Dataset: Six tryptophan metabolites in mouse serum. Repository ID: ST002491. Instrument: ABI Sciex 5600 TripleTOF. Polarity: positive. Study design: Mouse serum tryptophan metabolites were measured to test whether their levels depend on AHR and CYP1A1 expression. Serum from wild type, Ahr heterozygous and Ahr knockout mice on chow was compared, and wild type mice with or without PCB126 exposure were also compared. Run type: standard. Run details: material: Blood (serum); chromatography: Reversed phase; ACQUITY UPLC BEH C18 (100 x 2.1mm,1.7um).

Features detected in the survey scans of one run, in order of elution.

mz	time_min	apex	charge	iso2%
844.5311	17.03	3.6e3	-	-
832.5846	17.07	4.3e4	-	-
794.5662	17.07	4.8e3	-	-
810.5289	17.07	4.2e3	-	-
482.4039	17.07	4.1e3	1	-
835.5957	17.07	3.5e3	-	-
906.5679	17.07	2.6e3	-	-
896.5411	17.07	2.6e3	-	-
842.5781	17.07	2.5e3	-	-
826.5368	17.07	1.6e3	-	-
443.3336	17.11	6.0e3	-	-
438.3783	17.11	5.5e3	-	-
811.5340	17.11	5.4e3	-	-
804.0051	17.11	4.1e3	-	-
394.3514	17.11	3.0e3	-	-
849.5669	17.11	3.0e3	-	-
399.3073	17.11	2.8e3	-	-
487.3601	17.11	2.6e3	-	-
900.4993	17.11	2.1e3	-	-
724.5232	17.11	2.0e3	-	-
853.5550	17.11	1.9e3	-	-
703.5791	17.11	1.5e3	-	-
860.4978	17.15	3.1e3	-	-
391.2745	17.15	2.7e3	-	-
823.5344	17.15	2.4e3	-	-
757.6287	17.15	2.4e3	-	-
779.5293	17.15	2.2e3	-	-
801.5440	17.19	3.9e3	-	-
772.5803	17.19	3.1e3	-	-
526.4294	17.19	2.6e3	-	-
411.7704	17.19	2.3e3	-	-
847.5518	17.19	2.0e3	-	-
845.5393	17.19	1.8e3	-	-
309.1292	17.19	1.7e3	-	-
846.6040	17.19	1.6e3	-	-
824.5811	17.23	3.1e3	1	-
805.0512	17.23	2.7e3	-	-
862.5000	17.23	2.6e3	-	-
870.5505	17.23	2.6e3	-	-
339.1618	17.23	2.2e3	-	-
874.5730	17.23	2.2e3	-	-
399.7682	17.23	2.0e3	-	-
817.5690	17.23	2.0e3	-	-
906.5637	17.23	1.8e3	1	-
833.5881	17.27	2.3e4	-	-
831.5702	17.27	8.6e3	-	-
766.5397	17.27	6.7e3	-	-
787.5961	17.27	6.1e3	-	-
835.6055	17.27	3.3e3	-	-
855.5609	17.27	2.9e3	-	-
788.5255	17.27	2.5e3	-	-
741.5247	17.27	2.3e3	-	-
397.3817	17.27	2.3e3	-	-
802.5851	17.27	2.2e3	-	-
420.7538	17.27	1.7e3	-	-
389.2661	17.31	2.6e3	-	-
415.2728	17.31	2.6e3	-	-
841.5716	17.31	2.4e3	-	-
788.0405	17.31	2.3e3	-	-
800.5385	17.31	2.1e3	-	-
861.5026	17.31	1.9e3	-	-
371.2571	17.31	1.7e3	-	-
419.7501	17.31	1.6e3	-	-
758.4954	17.31	1.6e3	-	-
353.2519	17.31	1.5e3	-	-
855.5699	17.35	3.9e3	-	-
256.2628	17.35	3.5e3	-	-
824.5511	17.35	3.1e3	-	-
796.5222	17.35	2.8e3	-	-
842.5885	17.35	2.7e3	-	-
504.3434	17.35	1.6e3	-	-
772.5925	17.35	1.5e3	-	-
820.5868	17.38	1.1e4	-	-
822.5855	17.38	6.8e3	-	-
788.0295	17.38	5.1e3	-	-
781.0516	17.38	5.0e3	-	-
796.5314	17.38	4.6e3	-	-
823.5745	17.38	4.2e3	-	-
793.5474	17.38	3.5e3	-	-
785.5287	17.38	2.5e3	-	-
803.0451	17.38	2.1e3	-	-
778.5299	17.38	1.8e3	-	-
786.0441	17.42	3.2e3	-	-
846.5887	17.42	2.9e3	-	-
798.5240	17.42	2.4e3	-	-
407.2511	17.42	1.6e3	-	-
769.5916	17.46	8.6e3	-	-
826.5961	17.46	3.9e3	-	-
850.5894	17.46	3.6e3	-	-
706.5406	17.46	3.5e3	-	-
782.0740	17.46	2.8e3	-	-
727.5697	17.46	1.8e3	1	-
690.5610	17.50	9.6e3	-	-
772.5528	17.50	6.3e3	-	-
479.3321	17.50	5.9e3	-	-
800.0347	17.50	3.9e3	-	-
850.5725	17.50	3.8e3	-	-
788.5409	17.50	3.8e3	1	-
409.7522	17.50	2.3e3	-	-
862.5011	17.50	2.1e3	-	-
410.7570	17.50	1.8e3	-	-
756.1568	17.54	6.3e3	1	-
774.5653	17.54	5.2e3	1	-
776.5756	17.54	3.6e3	-	-
791.0538	17.54	2.1e3	-	-
848.5625	17.58	5.2e3	1	-
798.5401	17.58	3.4e3	-	-
336.2784	17.58	3.2e3	-	-
894.5969	17.58	2.7e3	-	-
874.5863	17.58	2.7e3	-	-
871.5477	17.58	2.6e3	-	-
397.3868	17.58	2.5e3	-	-
771.5840	17.58	2.5e3	-	-
852.5973	17.58	2.3e3	-	-
412.2694	17.58	2.0e3	-	-
843.5917	17.58	1.7e3	-	-
834.5932	17.62	1.3e4	-	-
733.5563	17.62	1.2e4	-	-
812.5514	17.62	5.1e3	-	-
763.5820	17.62	4.0e3	-	-
798.0285	17.62	2.9e3	-	-
773.5888	17.62	2.4e3	-	-
398.3850	17.62	1.7e3	-	-
689.5583	17.66	1.7e4	-	-
794.5723	17.66	5.8e3	-	-
811.6019	17.66	5.7e3	-	-
768.5527	17.66	3.8e3	-	-
409.2479	17.66	3.7e3	-	-
872.5138	17.66	2.9e3	-	-
336.7788	17.66	2.5e3	-	-
803.5391	17.70	7.2e3	-	-
822.5484	17.70	5.5e3	-	-
794.5551	17.70	4.2e3	2	-
870.5468	17.70	3.2e3	-	-
800.5675	17.70	3.2e3	-	-
399.7630	17.70	1.8e3	-	-
792.5716	17.74	1.0e4	-	-
778.0501	17.74	8.7e3	-	-
787.5901	17.74	4.7e3	-	-
842.5229	17.74	4.7e3	-	-
860.4960	17.74	3.6e3	-	-
802.0465	17.74	3.3e3	-	-
823.6012	17.74	3.2e3	-	-
799.0338	17.74	2.4e3	-	-
824.5691	17.74	2.3e3	-	-
814.5513	17.74	2.2e3	-	-
718.5639	17.74	1.6e3	-	-
429.3741	17.78	6.8e3	-	-
849.5438	17.78	5.0e3	-	-
408.7469	17.78	4.4e3	-	-
397.1805	17.78	2.3e3	-	-
845.5320	17.78	1.7e3	-	-
430.3714	17.78	1.7e3	-	-
790.0478	17.78	1.5e3	-	-
821.5898	17.82	6.4e3	-	-
829.5451	17.82	5.7e3	-	-
767.5410	17.82	4.0e3	-	-
798.5110	17.82	3.6e3	-	-
691.5646	17.82	3.5e3	-	-
816.5736	17.82	3.3e3	-	-
831.5522	17.82	2.6e3	-	-
392.2746	17.82	2.0e3	-	-
802.5370	17.86	1.2e4	-	-
848.5392	17.86	4.4e3	-	-
760.4845	17.86	4.4e3	-	-
875.5963	17.86	2.9e3	-	-
838.5155	17.86	2.9e3	-	-
792.0561	17.86	2.7e3	-	-
771.0574	17.86	2.6e3	-	-
787.5217	17.90	5.3e3	-	-
773.5445	17.90	3.6e3	-	-
811.5276	17.90	3.5e3	-	-
706.4576	17.90	2.5e3	-	-
338.1731	17.90	1.9e3	-	-
764.5572	17.90	1.5e3	-	-
781.0537	17.94	7.3e3	1	-
748.5711	17.94	3.2e3	-	-
802.5953	17.94	2.3e3	-	-
759.5728	17.98	1.6e6	-	-
818.5939	17.98	1.3e4	1	-
754.5320	17.98	3.8e3	-	-
796.5453	17.98	3.6e3	-	-
742.5758	17.98	3.4e3	-	-
850.5624	17.98	2.9e3	-	-
760.3278	17.98	2.4e3	-	-
397.3810	17.98	2.0e3	-	-
826.5934	17.98	1.9e3	-	-
780.5527	18.02	2.5e5	-	-
791.5612	18.02	1.2e4	-	-
787.0332	18.02	7.8e3	-	-
771.5723	18.02	5.6e3	-	-
798.5591	18.02	3.9e3	-	-
824.5904	18.02	3.5e3	-	-
835.5905	18.02	3.4e3	-	-
779.5478	18.02	2.8e3	-	-
850.5790	18.02	2.6e3	-	-
410.2576	18.02	2.4e3	-	-
842.5081	18.02	2.1e3	-	-
678.4335	18.02	1.8e3	-	-
409.2420	18.02	1.7e3	-	-
823.5726	18.02	1.7e3	-	-
764.5226	18.06	1.2e4	1	-
757.1565	18.06	6.3e3	-	-
788.5334	18.06	5.6e3	2	-
734.5627	18.06	5.0e3	-	-
793.5592	18.06	4.4e3	2	-
786.0345	18.06	3.6e3	-	-
401.7653	18.06	2.9e3	-	-
798.0157	18.06	2.5e3	-	-
722.5061	18.06	2.5e3	-	-
881.4918	18.06	2.4e3	-	-
744.5640	18.06	2.1e3	-	-
750.5373	18.06	2.0e3	-	-
906.5698	18.06	2.0e3	-	-
814.5363	18.06	1.9e3	-	-
901.4946	18.06	1.8e3	-	-
651.4403	18.06	1.7e3	-	-
371.2596	18.06	1.5e3	-	-
762.5812	18.10	9.4e3	1	-
339.1636	18.10	3.0e3	-	-
796.5127	18.10	2.6e3	-	-
184.0726	18.10	1.9e3	-	-
419.7400	18.10	1.8e3	-	-
690.5468	18.10	1.7e3	-	-
781.5560	18.14	1.3e5	-	-
732.5527	18.14	2.4e4	-	-
772.5505	18.14	6.5e3	1	-
822.5962	18.14	5.8e3	1	-
430.3774	18.14	5.5e3	-	-
793.5930	18.14	4.0e3	-	-
769.5934	18.14	3.8e3	-	-
776.5625	18.14	3.7e3	-	-
759.6440	18.14	3.7e3	-	-
782.0915	18.14	3.5e3	-	-
801.5788	18.14	3.2e3	-	-
779.0373	18.14	3.1e3	-	-
812.5371	18.14	3.0e3	-	-
623.5020	18.14	2.9e3	1	25
754.5403	18.14	2.8e3	-	-
409.2502	18.14	2.8e3	-	-
758.1502	18.14	2.7e3	-	-
771.0532	18.14	2.1e3	-	-
338.1680	18.14	1.8e3	-	-
478.3289	18.18	1.6e4	-	-
812.0238	18.18	3.3e3	-	-
822.5554	18.18	3.0e3	-	-
836.6150	18.18	2.6e3	-	-
730.5688	18.18	2.6e3	-	-
409.7493	18.18	2.5e3	-	-
653.4221	18.18	2.1e3	-	-
783.0759	18.22	4.7e3	-	-
797.5287	18.22	4.5e3	-	-
721.5848	18.22	2.7e3	-	-
778.0974	18.22	2.5e3	-	-
391.7743	18.22	2.5e3	-	-
429.3717	18.26	1.1e4	-	-
769.5577	18.26	8.6e3	2	-
774.5638	18.26	5.7e3	-	-
801.5521	18.26	4.2e3	-	-
418.7395	18.26	3.0e3	-	-
767.5753	18.26	2.3e3	-	-
384.2299	18.26	1.7e3	-	-
788.0293	18.30	5.2e3	-	-
705.5886	18.30	4.0e3	-	-
406.7479	18.30	3.9e3	-	-
800.0380	18.30	3.3e3	-	-
740.5598	18.30	2.9e3	-	-
759.2219	18.30	2.4e3	-	-
794.0431	18.30	1.6e3	-	-
758.5692	18.33	2.0e6	-	-
760.5757	18.33	3.1e5	-	-
757.1509	18.33	6.0e3	-	-
747.5715	18.33	5.2e3	-	-
812.5452	18.33	5.0e3	1	-
816.5866	18.33	4.8e3	-	-
822.5462	18.33	4.3e3	-	-
369.3549	18.33	4.2e3	-	-
852.5495	18.33	3.3e3	1	-
840.5742	18.33	3.2e3	-	-
784.0736	18.33	2.2e3	-	-
757.6137	18.33	2.1e3	-	-
83.9950	18.33	1.8e3	-	-
504.3377	18.33	1.6e3	-	-
786.5287	18.37	1.1e4	-	-
777.5424	18.37	7.3e3	-	-
337.1676	18.37	6.0e3	-	-
846.5482	18.37	3.9e3	-	-
650.4364	18.37	3.9e3	-	-
854.5693	18.37	3.6e3	-	-
406.2490	18.37	2.6e3	-	-
771.5668	18.37	2.4e3	-	-
850.5965	18.37	2.2e3	-	-
637.3023	18.41	3.4e3	-	-
678.4673	18.41	3.1e3	-	-
758.1432	18.41	3.0e3	-	-
419.7472	18.41	2.7e3	-	-
861.5001	18.41	2.4e3	-	-
724.5188	18.41	2.2e3	-	-
748.5930	18.41	2.1e3	-	-
816.5686	18.45	4.9e3	1	-
785.5282	18.45	3.0e3	-	-
792.5440	18.45	2.9e3	2	-
862.4938	18.45	2.4e3	-	-
717.5926	18.45	2.3e3	-	-
767.5281	18.45	2.2e3	-	-
832.4931	18.45	1.7e3	-	-
892.5821	18.45	1.5e3	-	-
757.4837	18.45	1.5e3	-	-
407.7485	18.49	9.5e3	2	-
778.0445	18.49	7.3e3	-	-
792.5723	18.49	7.0e3	-	-
787.5302	18.49	6.7e3	-	-
789.5467	18.49	6.6e3	-	-
821.5950	18.49	5.9e3	-	-
823.5639	18.49	4.0e3	-	-
771.0616	18.49	3.2e3	-	-
760.7504	18.49	2.7e3	-	-
786.0160	18.49	1.7e3	-	-
761.5789	18.53	4.6e4	-	-
756.1567	18.53	1.2e4	-	-
775.5655	18.53	4.7e3	-	-
782.0600	18.53	3.5e3	-	-
407.2496	18.53	2.9e3	-	-
828.5267	18.53	2.5e3	-	-
870.5434	18.53	2.4e3	-	-
854.5567	18.53	2.1e3	-	-
808.0262	18.53	1.9e3	-	-
798.5636	18.53	1.6e3	-	-
803.5455	18.57	4.3e3	-	-
802.5949	18.57	2.9e3	-	-
759.1802	18.57	2.6e3	-	-
814.5622	18.57	2.4e3	-	-
850.5637	18.57	2.2e3	-	-
766.5356	18.61	4.0e3	-	-
848.5418	18.61	4.0e3	-	-
792.5981	18.61	3.5e3	-	-
785.0192	18.61	2.2e3	-	-
820.5232	18.61	2.0e3	-	-
452.3929	18.65	3.3e3	1	-
758.1879	18.65	3.1e3	-	-
767.5776	18.65	3.1e3	-	-
338.1688	18.65	2.1e3	-	-
798.5280	18.69	6.1e3	2	-
783.0638	18.69	4.6e3	-	-
828.5511	18.69	3.4e3	-	-
759.4742	18.69	2.4e3	-	-
706.5900	18.69	2.3e3	-	-
457.3461	18.73	2.7e3	-	-
799.5366	18.77	5.0e3	-	-
793.5817	18.77	4.8e3	-	-
706.4633	18.77	3.2e3	-	-
391.7756	18.77	3.0e3	-	-
851.5882	18.77	2.7e3	-	-
881.4812	18.77	2.3e3	-	-
757.6336	18.77	1.9e3	-	-
413.3249	18.77	1.6e3	-	-
778.5459	18.81	5.5e3	-	-
860.4985	18.81	5.4e3	-	-
771.5624	18.81	4.4e3	-	-
835.5934	18.81	3.0e3	-	-
748.5779	18.81	2.6e3	-	-
822.5994	18.81	2.5e3	-	-
780.0543	18.81	2.5e3	-	-
779.0486	18.81	2.4e3	-	-
843.5292	18.81	2.3e3	-	-
731.6052	18.81	2.2e3	-	-
768.5483	18.81	1.9e3	-	-
410.2544	18.81	1.8e3	-	-
783.5729	18.85	1.3e5	-	-
746.5680	18.85	8.6e3	-	-
787.5350	18.85	6.7e3	-	-
745.5530	18.85	5.0e3	-	-
772.5838	18.85	4.5e3	-	-
800.5800	18.85	4.1e3	-	-
820.5239	18.85	3.2e3	-	-
786.0334	18.85	2.7e3	-	-
795.5570	18.85	2.5e3	-	-
840.5644	18.85	2.3e3	-	-
798.5725	18.85	2.3e3	-	-
409.2531	18.85	2.2e3	-	-
834.6118	18.85	2.1e3	-	-
801.5821	18.89	3.7e3	-	-
790.0446	18.89	2.7e3	-	-
718.5903	18.89	2.5e3	-	-
848.5715	18.89	2.3e3	-	-
880.4811	18.89	2.2e3	-	-
798.0334	18.89	2.2e3	-	-
496.4221	18.89	2.1e3	-	-
763.5715	18.89	2.0e3	-	-
800.5238	18.89	1.9e3	-	-
842.5394	18.89	1.5e3	-	-
804.5515	18.93	2.0e4	1	-
816.5821	18.93	4.9e3	1	-
794.0588	18.93	3.8e3	-	-
399.7636	18.93	3.8e3	-	-
872.5520	18.93	2.6e3	-	-
421.2498	18.93	2.2e3	-	-
835.6039	18.93	2.1e3	-	-
392.2748	18.93	1.8e3	-	-
824.6058	18.93	1.5e3	-	-
